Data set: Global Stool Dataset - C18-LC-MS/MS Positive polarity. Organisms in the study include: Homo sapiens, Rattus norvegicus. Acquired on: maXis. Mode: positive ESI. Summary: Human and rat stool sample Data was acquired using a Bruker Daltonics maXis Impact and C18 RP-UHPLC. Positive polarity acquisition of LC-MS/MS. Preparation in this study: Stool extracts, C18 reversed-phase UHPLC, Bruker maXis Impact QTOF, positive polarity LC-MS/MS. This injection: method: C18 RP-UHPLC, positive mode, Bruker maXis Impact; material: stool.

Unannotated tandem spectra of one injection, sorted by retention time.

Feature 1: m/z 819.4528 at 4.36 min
       m/e      Abund
=====================
   133.085         27
   136.076         28
   159.088         38
   205.108         26
   229.122         25
   234.123         32
   371.192         24
   462.228         24
   676.316         22
   819.453       1000

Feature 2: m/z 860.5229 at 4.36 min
       m/e      Abund
=====================
   286.151         13
   287.173         11
   298.204         13
   325.193         15
   439.251         12
   494.781         18
   679.390         11
   704.339         12
   858.512         11
   860.523       1000

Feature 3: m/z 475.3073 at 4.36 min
       m/e      Abund
=====================
   150.090        292
   176.106        374
   211.145       1000
   235.143        325
   242.151        344
   254.173        471
   255.159        684
   261.159        439
   268.167        736
   296.198        290

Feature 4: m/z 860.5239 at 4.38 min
       m/e      Abund
=====================
   133.081         11
   136.079         12
   177.111         15
   215.133         14
   229.155         10
   332.138         11
   438.743         17
   494.285         22
   494.783         11
   860.524       1000

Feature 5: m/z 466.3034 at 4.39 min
       m/e      Abund
=====================
   110.071        764
   120.080        421
   136.075       1000
   166.057        394
   177.054        230
   207.123        249
   235.118        459
   237.123        534
   300.127        231
   400.161        316

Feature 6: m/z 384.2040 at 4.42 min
       m/e      Abund
=====================
   120.080        136
   133.086        137
   142.038        157
   207.051        144
   309.073        144
   332.183        166
   374.209        311
   381.697        359
   382.200        208
   384.203       1000

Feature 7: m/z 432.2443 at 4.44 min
       m/e      Abund
=====================
   112.075        158
   120.080        137
   133.084        166
   177.112        114
   261.128        127
   305.156        143
   393.207        185
   405.206        159
   414.334       1000
   415.338        274

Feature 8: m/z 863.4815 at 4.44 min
       m/e      Abund
=====================
   120.080         24
   134.090         23
   136.076         18
   241.081         21
   261.158         19
   279.122         18
   315.154         18
   860.524       1000
   861.526        681
   863.479        904

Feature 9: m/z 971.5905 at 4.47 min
       m/e      Abund
=====================
   116.069         16
   207.122         15
   244.137         18
   330.178         15
   336.230         15
   494.283         15
   549.823         25
   550.317         32
   821.543         17
   971.591       1000

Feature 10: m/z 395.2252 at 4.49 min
       m/e      Abund
=====================
   110.068        141
   133.085       1000
   144.077        189
   177.111        723
   199.094        133
   217.102        137
   221.137        182
   272.127        185
   331.171        144
   375.194        151

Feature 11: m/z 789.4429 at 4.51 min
       m/e      Abund
=====================
   133.088         18
   177.113         10
   180.101         12
   187.069         11
   187.145         18
   229.117         10
   494.780         11
   580.778         10
   787.429         10
   789.443       1000

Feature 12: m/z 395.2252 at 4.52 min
       m/e      Abund
=====================
   107.087        459
   120.080        414
   133.085       1000
   136.077        374
   159.092        345
   180.101        615
   201.121        352
   342.236        518
   359.266        381
   377.275        797
